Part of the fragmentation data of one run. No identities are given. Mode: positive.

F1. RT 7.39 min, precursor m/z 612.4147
strong [above 30% of base peak]: 612.414
weak [below 5%]: 117.091	175.130	186.124	215.141	233.173	244.175	302.206	331.212	337.105	430.374	576.379	608.885	609.339	609.404	609.881	609.932	610.426

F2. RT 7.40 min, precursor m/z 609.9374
strong [above 30% of base peak]: 117.089	186.125	215.130	302.205	429.376	472.891	607.432	608.384	609.943
medium [5-30%]: 171.052	313.197	404.911	445.332	447.241	454.294	463.261	605.392	607.327

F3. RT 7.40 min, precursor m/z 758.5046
strong [above 30% of base peak]: 758.503
medium [5-30%]: 159.117	185.124	203.064	203.129	226.953	244.872	291.109	335.252	344.698	392.156	469.338	483.339	527.828	545.305	740.583	752.479	756.501

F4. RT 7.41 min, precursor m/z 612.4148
strong [above 30% of base peak]: 612.413
medium [5-30%]: 186.127	215.149
weak [below 5%]: 117.090	175.130	244.159	244.173	269.141	273.204	337.114	389.257	487.167	601.929	609.340	609.384	609.407	609.924	610.432

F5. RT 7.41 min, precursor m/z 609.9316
strong [above 30% of base peak]: 175.133	601.427	608.383
medium [5-30%]: 117.074	117.092	159.137	200.950	211.127	215.152	233.164	273.183	313.242	323.085	447.264	544.332	607.393	607.459	609.929

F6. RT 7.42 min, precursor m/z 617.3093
strong [above 30% of base peak]: 617.304
medium [5-30%]: 179.074	315.093	613.422	613.931	614.424	615.435
weak [below 5%]: 140.069	186.920	275.032	337.100	355.213	515.251	534.343	561.235	612.583	614.478	615.604

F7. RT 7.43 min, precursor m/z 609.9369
strong [above 30% of base peak]: 117.095	175.133	215.140	602.938	608.367
medium [5-30%]: 233.171	244.163	265.085	273.189	313.203	387.252	402.292	595.328	601.438	604.410	607.417	607.462	608.432

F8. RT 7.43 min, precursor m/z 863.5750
strong [above 30% of base peak]: 863.564
medium [5-30%]: 207.112	213.066	272.966	340.223	394.923	431.498	550.554	707.479	762.100	817.560	818.587	859.547	859.619	860.020	860.631	861.559	861.808

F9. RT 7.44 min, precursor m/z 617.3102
strong [above 30% of base peak]: 179.071	269.136	613.922	614.420	617.311
medium [5-30%]: 133.087	226.908	315.098	387.241	389.171	405.169	435.297	487.167	561.244	613.428	614.615	614.907	615.439

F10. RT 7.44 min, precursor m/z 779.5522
strong [above 30% of base peak]: 779.549
medium [5-30%]: 117.093	188.071	193.104	253.879	276.145	314.669	337.101	463.278	641.010	707.400	757.570	760.421	775.476	775.978	776.479	776.536	777.940

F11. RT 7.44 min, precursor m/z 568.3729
strong [above 30% of base peak]: 568.373
medium [5-30%]: 81.072	90.976	143.031	155.201	173.127	200.121	345.231	362.926	387.215	439.250	507.348	531.311	531.816	532.378	565.363	566.311	566.360

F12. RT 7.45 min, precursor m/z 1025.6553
strong [above 30% of base peak]: 1025.661
medium [5-30%]: 87.043	226.951	459.041	459.279	617.315	713.345	822.153	980.642
weak [below 5%]: 124.076	218.109	357.195	429.329	462.955	763.809	922.625	943.177	1021.812

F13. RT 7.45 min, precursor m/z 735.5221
strong [above 30% of base peak]: 735.522
medium [5-30%]: 538.450	556.455	732.442
weak [below 5%]: 101.060	202.085	204.935	237.068	242.926	243.076	309.192	379.025	501.296	598.320	713.552	731.499	732.392	733.491

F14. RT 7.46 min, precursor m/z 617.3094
strong [above 30% of base peak]: 613.917	617.308
medium [5-30%]: 179.066	269.135	270.137	315.093	317.174	331.099	333.109	337.106	351.146	389.175	495.368	561.250	613.415	614.428	614.876	615.428

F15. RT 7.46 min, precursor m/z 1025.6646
strong [above 30% of base peak]: 1025.666
medium [5-30%]: 891.273	932.661	934.646	979.651	980.668
weak [below 5%]: 143.094	185.095	226.954	313.194	408.830	628.824	646.887	803.024	933.676	964.534	1020.860	1023.061

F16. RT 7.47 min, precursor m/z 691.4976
strong [above 30% of base peak]: 691.495
medium [5-30%]: 689.360	689.427	689.488
weak [below 5%]: 123.116	184.890	226.953	337.102	403.157	440.236	511.418	528.388	570.072	665.450	685.425	687.479	688.420	688.537

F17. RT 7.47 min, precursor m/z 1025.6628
strong [above 30% of base peak]: 1025.656
medium [5-30%]: 226.953	1021.703	1023.678
weak [below 5%]: 220.112	231.817	265.154	407.204	416.852	428.806	463.825	618.504	756.351	804.985	859.424	979.630	979.659	980.662

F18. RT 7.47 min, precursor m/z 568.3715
strong [above 30% of base peak]: 568.375
medium [5-30%]: 87.047	89.062	109.108	117.090	156.101	226.949	308.937	313.195	343.205	423.723	431.295	531.813	546.815	546.864	565.342	565.389	566.362

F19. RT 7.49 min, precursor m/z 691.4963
strong [above 30% of base peak]: 691.494
medium [5-30%]: 685.442
weak [below 5%]: 124.999	139.114	245.158	312.254	337.112	346.798	414.293	533.443	546.348	551.351	557.885	671.750	688.477	688.941	689.478	689.542

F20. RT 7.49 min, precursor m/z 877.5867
strong [above 30% of base peak]: 877.591
medium [5-30%]: 304.369	355.255	551.336	873.507	875.578	875.655
weak [below 5%]: 117.072	140.064	226.931	289.174	337.123	362.923	414.293	527.357	602.404	848.222	873.623

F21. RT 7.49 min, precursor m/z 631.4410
strong [above 30% of base peak]: 628.409	628.903	629.458	629.875	631.435
medium [5-30%]: 101.068	121.066	123.117	133.090	226.950	273.188	285.684	337.101	362.915	411.766	599.449	628.599	629.399

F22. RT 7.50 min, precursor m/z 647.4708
strong [above 30% of base peak]: 337.105	647.470
weak [below 5%]: 147.080	149.061	151.098	248.102	287.146	329.188	332.827	337.055	338.111	641.406	641.902	644.398	644.484	645.313	645.458	645.875

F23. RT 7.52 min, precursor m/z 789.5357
strong [above 30% of base peak]: 789.535
weak [below 5%]: 87.041	89.058	184.076	207.094	226.952	309.282	310.281	365.156	597.830	721.436	751.452	751.945	757.495	785.573	786.589	787.444	787.498

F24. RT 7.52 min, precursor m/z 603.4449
strong [above 30% of base peak]: 603.447
medium [5-30%]: 81.031	115.075	365.141	601.321
weak [below 5%]: 85.094	117.089	173.119	233.189	366.140	401.312	402.329	447.292	483.792	581.534	597.382	601.267	601.386

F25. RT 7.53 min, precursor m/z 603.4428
strong [above 30% of base peak]: 603.444
medium [5-30%]: 185.116	499.235	601.317
weak [below 5%]: 81.031	115.088	118.092	175.130	214.139	301.698	311.187	463.294	527.241	595.938	598.378	600.335	601.365	601.421

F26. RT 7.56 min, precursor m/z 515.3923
strong [above 30% of base peak]: 515.391
medium [5-30%]: 513.354
weak [below 5%]: 125.004	196.224	199.058	203.065	203.148	215.136	231.054	233.116	239.217	275.257	313.205	338.110	371.270	375.241	423.995	512.772

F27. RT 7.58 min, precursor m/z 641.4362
strong [above 30% of base peak]: 641.438
medium [5-30%]: 325.196	337.106	639.461
weak [below 5%]: 99.115	117.092	186.127	215.144	260.096	301.205	365.132	461.160	579.027	609.763	615.713	638.878	639.264	639.424

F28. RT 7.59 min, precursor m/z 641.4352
strong [above 30% of base peak]: 641.435
medium [5-30%]: 325.198	337.109	638.961
weak [below 5%]: 83.088	117.088	118.097	124.079	176.080	192.902	326.213	338.103	489.338	604.851	605.613	619.132	638.398	639.439

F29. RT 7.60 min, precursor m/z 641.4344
strong [above 30% of base peak]: 641.436
medium [5-30%]: 337.106
weak [below 5%]: 81.033	117.092	135.102	175.132	186.124	244.162	271.150	325.196	326.207	365.134	505.342	630.442	638.914	638.958	639.396	639.449

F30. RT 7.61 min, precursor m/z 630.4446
strong [above 30% of base peak]: 81.031	101.097	117.089	175.134	186.124	215.143	233.175	244.167	273.178	487.318	597.339	627.441
medium [5-30%]: 302.204	447.298	597.197	619.451	627.392	628.868

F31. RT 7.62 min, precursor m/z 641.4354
strong [above 30% of base peak]: 641.434
weak [below 5%]: 81.032	117.089	157.104	175.132	226.950	244.166	302.219	325.200	337.106	338.103	363.082	542.866	563.379	630.446	637.884	638.947	639.462

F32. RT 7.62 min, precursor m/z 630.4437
strong [above 30% of base peak]: 117.091	175.133	186.122	215.144	233.172	244.164	273.188	621.426	627.420
medium [5-30%]: 99.080	101.093	206.136	226.947	302.206	447.282	563.373	619.390	627.915

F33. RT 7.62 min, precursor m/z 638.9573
strong [above 30% of base peak]: 117.093	118.089	176.134	209.122	215.145	226.952	244.161	325.199	326.193	328.757	337.105	389.251	506.347	563.371	603.408	636.428	637.416	638.949

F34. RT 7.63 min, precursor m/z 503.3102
strong [above 30% of base peak]: 503.310
medium [5-30%]: 243.037	322.887	373.173	429.240	501.306	501.357	501.383
weak [below 5%]: 157.124	290.119	299.103	355.169	374.188	429.098	430.235	483.360	500.330	500.382

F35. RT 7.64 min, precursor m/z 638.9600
strong [above 30% of base peak]: 175.136	215.147	233.181	244.175	273.186	325.196	326.200	337.107	506.344	636.399	638.955
medium [5-30%]: 117.090	149.137	186.124	506.316	630.426	633.870	637.362

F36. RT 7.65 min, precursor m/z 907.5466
strong [above 30% of base peak]: 907.548
medium [5-30%]: 226.948	327.222
weak [below 5%]: 370.401	395.256	395.709	397.341	415.180	436.218	446.318	570.285	633.290	771.794	886.531	903.622	904.604	905.500	905.633

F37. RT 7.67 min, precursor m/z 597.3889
strong [above 30% of base peak]: 597.386
medium [5-30%]: 99.114	125.062	175.132	200.153	226.950	229.141	252.124	271.169	284.895	355.300	416.392	500.999	574.886	578.585	595.308	595.402	595.553

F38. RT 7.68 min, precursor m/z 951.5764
strong [above 30% of base peak]: 951.576
weak [below 5%]: 125.004	226.949	291.195	337.329	483.393	503.217	522.356	533.361	547.259	578.436	582.219	819.510	822.035	923.984	948.585	948.873	949.639

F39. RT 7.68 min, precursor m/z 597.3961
strong [above 30% of base peak]: 597.389
medium [5-30%]: 124.085	142.938	184.105	273.189	337.106	443.332	447.289	560.835	561.878	574.383	595.403	595.544
weak [below 5%]: 125.006	233.172	287.182	365.120	594.366

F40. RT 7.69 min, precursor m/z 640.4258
strong [above 30% of base peak]: 640.425
medium [5-30%]: 81.028	117.089	186.136	273.187	325.195	331.680	337.108	338.100	382.023	384.197	389.253	499.361	552.798	577.417	604.887	631.252	637.384

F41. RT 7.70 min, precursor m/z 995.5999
strong [above 30% of base peak]: 995.602
medium [5-30%]: 445.309	993.643
weak [below 5%]: 134.135	142.937	216.925	226.953	263.139	337.099	338.099	521.176	533.374	539.269	629.329	717.159	863.524	992.660	993.703

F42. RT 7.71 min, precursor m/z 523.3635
strong [above 30% of base peak]: 523.357
medium [5-30%]: 85.098	101.058	106.950	123.081	254.900	320.860	391.178	479.425	483.345	520.315	520.583	520.820	521.302	521.364
weak [below 5%]: 118.093	165.127	343.169

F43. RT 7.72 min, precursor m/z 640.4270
strong [above 30% of base peak]: 640.430
medium [5-30%]: 115.076	233.175	325.204	337.103	637.429
weak [below 5%]: 117.088	185.118	186.119	211.102	214.137	443.331	574.314	637.391	637.962	638.374	638.438	638.518

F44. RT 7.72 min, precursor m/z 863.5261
strong [above 30% of base peak]: 863.523
medium [5-30%]: 551.317	552.322	859.568	861.603
weak [below 5%]: 90.974	184.888	314.358	337.106	445.305	456.826	485.226	490.349	599.389	757.424	860.012	860.572	861.508

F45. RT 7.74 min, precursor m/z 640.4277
strong [above 30% of base peak]: 640.428
medium [5-30%]: 117.090	325.197	337.104	338.108	637.392	637.432	637.953
weak [below 5%]: 128.960	177.116	187.127	326.202	328.845	545.354	604.854	630.973	637.895	638.472

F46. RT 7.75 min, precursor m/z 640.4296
strong [above 30% of base peak]: 640.428
medium [5-30%]: 325.196	337.103	637.943
weak [below 5%]: 115.080	185.118	214.134	243.168	322.882	338.114	365.140	379.930	637.352	637.475	637.768	637.895	638.450	638.527

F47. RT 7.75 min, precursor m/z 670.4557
strong [above 30% of base peak]: 670.458
medium [5-30%]: 81.033	325.198	634.443	667.452	667.526	667.969	668.494
weak [below 5%]: 149.133	195.152	216.925	226.962	302.202	326.211	331.242	365.137	596.380	640.921

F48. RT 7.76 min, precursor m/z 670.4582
strong [above 30% of base peak]: 670.458
medium [5-30%]: 117.090	667.511
weak [below 5%]: 101.072	175.141	186.124	215.147	216.923	244.165	311.291	311.709	325.199	365.130	503.325	634.917	646.138	667.438	668.484

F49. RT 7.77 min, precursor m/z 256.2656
strong [above 30% of base peak]: 256.263
medium [5-30%]: 84.083
weak [below 5%]: 83.085	101.098	165.007	173.090	237.222	238.227	239.253

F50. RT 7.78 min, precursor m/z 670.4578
strong [above 30% of base peak]: 670.459
weak [below 5%]: 117.086	186.128	221.128	244.167	251.201	365.132	447.308	602.277	612.439	659.461	667.387	667.438	667.471	667.509	667.976	668.441	668.488

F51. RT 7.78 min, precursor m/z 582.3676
strong [above 30% of base peak]: 582.367
medium [5-30%]: 87.042	139.107	170.122	173.006	184.884	226.962	229.148	258.171	341.203	343.154	345.221	445.337	515.340	559.366	579.411	579.888	580.391

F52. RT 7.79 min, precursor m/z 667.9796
strong [above 30% of base peak]: 81.033	117.091	175.132	226.954	273.186	302.710	309.282	311.300	365.144	374.222	447.290	577.389	659.461	664.192	664.399	665.445	666.432	667.977

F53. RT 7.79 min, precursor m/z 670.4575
strong [above 30% of base peak]: 670.459
weak [below 5%]: 99.084	117.092	175.129	186.124	215.143	233.163	244.163	302.225	389.262	651.459	659.474	664.159	667.499	667.978	668.473	668.509	668.656

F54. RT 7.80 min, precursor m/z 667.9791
strong [above 30% of base peak]: 117.091	175.134	215.148	226.952	233.173	325.200	365.129	447.292	597.409	598.424	659.981	664.880	665.426
medium [5-30%]: 244.169	250.157	313.212	661.480	665.383

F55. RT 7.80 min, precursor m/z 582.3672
strong [above 30% of base peak]: 582.366
medium [5-30%]: 87.044	559.371
weak [below 5%]: 81.032	157.121	158.961	255.139	261.167	280.275	337.105	433.163	497.235	531.300	538.347	547.637	560.864	579.433	579.881

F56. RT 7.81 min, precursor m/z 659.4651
strong [above 30% of base peak]: 117.090	175.134	186.124	215.144	233.179
medium [5-30%]: 81.030	157.102	157.127	206.142	244.170	273.192	389.256	447.297	505.326	621.411	656.431	657.456	657.500

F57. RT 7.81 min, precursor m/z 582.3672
strong [above 30% of base peak]: 582.369
medium [5-30%]: 87.043	530.833	543.756	559.358	579.418	579.885	580.411
weak [below 5%]: 81.071	179.028	217.135	267.111	371.238	495.358	502.308	577.401	579.325	580.279

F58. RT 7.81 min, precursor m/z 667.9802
strong [above 30% of base peak]: 81.031	117.091	158.967	175.133	215.146	244.166	273.184	302.209	325.199	365.133	389.248	597.419	627.425	659.964	665.436	665.474	666.428	667.973

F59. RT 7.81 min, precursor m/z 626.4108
strong [above 30% of base peak]: 626.411
medium [5-30%]: 337.115	505.354	603.406	623.420
weak [below 5%]: 158.966	216.922	226.951	319.212	342.221	352.891	604.907	623.028	623.353	623.482	624.422	624.635	624.860

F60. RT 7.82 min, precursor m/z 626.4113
strong [above 30% of base peak]: 626.415
medium [5-30%]: 87.044	337.100	619.888	623.928
weak [below 5%]: 140.069	203.129	219.094	229.155	283.207	479.346	565.309	574.380	603.403	623.361	623.410	624.257	624.410

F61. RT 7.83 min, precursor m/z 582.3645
strong [above 30% of base peak]: 582.368
medium [5-30%]: 87.045
weak [below 5%]: 85.099	101.093	115.079	139.146	197.120	287.685	297.176	301.071	313.203	321.022	398.264	455.351	559.881	579.396	579.900	580.429

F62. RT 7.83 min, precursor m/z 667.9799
strong [above 30% of base peak]: 99.085	117.093	325.199	331.226	365.137	389.261	563.377	597.414	621.432	665.443	667.977
medium [5-30%]: 186.127	215.142	244.166	273.179	505.329	664.452	666.458

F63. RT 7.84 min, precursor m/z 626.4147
strong [above 30% of base peak]: 626.413
medium [5-30%]: 623.353
weak [below 5%]: 87.044	112.050	153.087	163.042	225.117	319.212	362.933	365.137	420.782	487.364	563.378	622.925	623.434	623.939	624.396	624.440

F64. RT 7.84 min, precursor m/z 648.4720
strong [above 30% of base peak]: 337.103
medium [5-30%]: 117.089	137.105	157.120	166.127	175.132	204.151	233.172	338.110
weak [below 5%]: 90.981	144.080	193.160	338.038	352.372	399.253	645.373	645.421	645.494

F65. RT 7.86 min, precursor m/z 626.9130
strong [above 30% of base peak]: 626.912
medium [5-30%]: 87.044	99.082	149.080	158.964	204.919	226.951	261.111	273.169	287.187	325.193	352.892	417.253	573.372	590.667	623.398	623.869	625.328

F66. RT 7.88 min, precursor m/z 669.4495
strong [above 30% of base peak]: 669.449
medium [5-30%]: 99.082	101.100	115.075	117.090	175.136	215.144	226.948	273.187	331.222	365.124	447.296	659.464	660.473	666.476	667.405	667.462	667.500

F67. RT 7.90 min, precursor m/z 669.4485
strong [above 30% of base peak]: 669.448
medium [5-30%]: 117.089	215.149	272.187	325.202	365.143	408.212	659.970	666.430	667.482
weak [below 5%]: 115.083	331.219	407.201	551.365	563.374	659.443	666.629	666.977

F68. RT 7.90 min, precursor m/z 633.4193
strong [above 30% of base peak]: 633.417
medium [5-30%]: 101.062	121.083	195.145	206.137	226.948	316.976	357.220	362.921	438.334	484.300	517.318	538.303	574.399	575.403	629.479	631.423	631.459

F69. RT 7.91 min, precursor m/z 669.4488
strong [above 30% of base peak]: 669.451
medium [5-30%]: 407.203	666.963	667.489
weak [below 5%]: 175.135	216.921	244.168	247.111	325.199	365.131	389.251	543.233	572.194	665.920	666.440	666.738	667.749	667.922

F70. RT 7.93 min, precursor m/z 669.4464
strong [above 30% of base peak]: 669.448
medium [5-30%]: 667.414	667.471	667.516
weak [below 5%]: 115.076	117.089	158.965	233.173	273.186	325.198	329.190	365.134	413.407	491.521	598.412	666.434	666.975	667.076

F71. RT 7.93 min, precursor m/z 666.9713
strong [above 30% of base peak]: 90.977	175.130	185.116	325.186	365.146	664.463	665.424
medium [5-30%]: 117.091	214.139	243.165	302.213	313.203	353.084	357.265	417.347	437.242	623.389	663.953

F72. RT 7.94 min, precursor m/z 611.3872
strong [above 30% of base peak]: 611.390
medium [5-30%]: 87.045	145.063	158.962	185.116	283.272	336.927	588.381	589.393	592.880	608.654	609.349	609.422
weak [below 5%]: 80.946	131.082	483.358	520.234	608.701

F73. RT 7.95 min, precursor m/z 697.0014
strong [above 30% of base peak]: 123.041	158.963	218.916	229.102	233.174	337.106	355.831	426.065	447.283	540.466	603.417	673.089	678.521	693.390	693.486	694.430	695.374	695.454

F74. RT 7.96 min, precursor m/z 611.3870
strong [above 30% of base peak]: 611.387
medium [5-30%]: 87.047	608.923	609.412
weak [below 5%]: 226.951	336.932	376.264	426.350	426.700	457.306	474.291	507.239	607.881	607.961	608.338	608.386	609.337	609.451

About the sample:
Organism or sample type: Homo sapiens
Acquired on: maXis
Material: feces
Title: Danone fermentation study
Keywords: fecal, fermentation, fermented foods
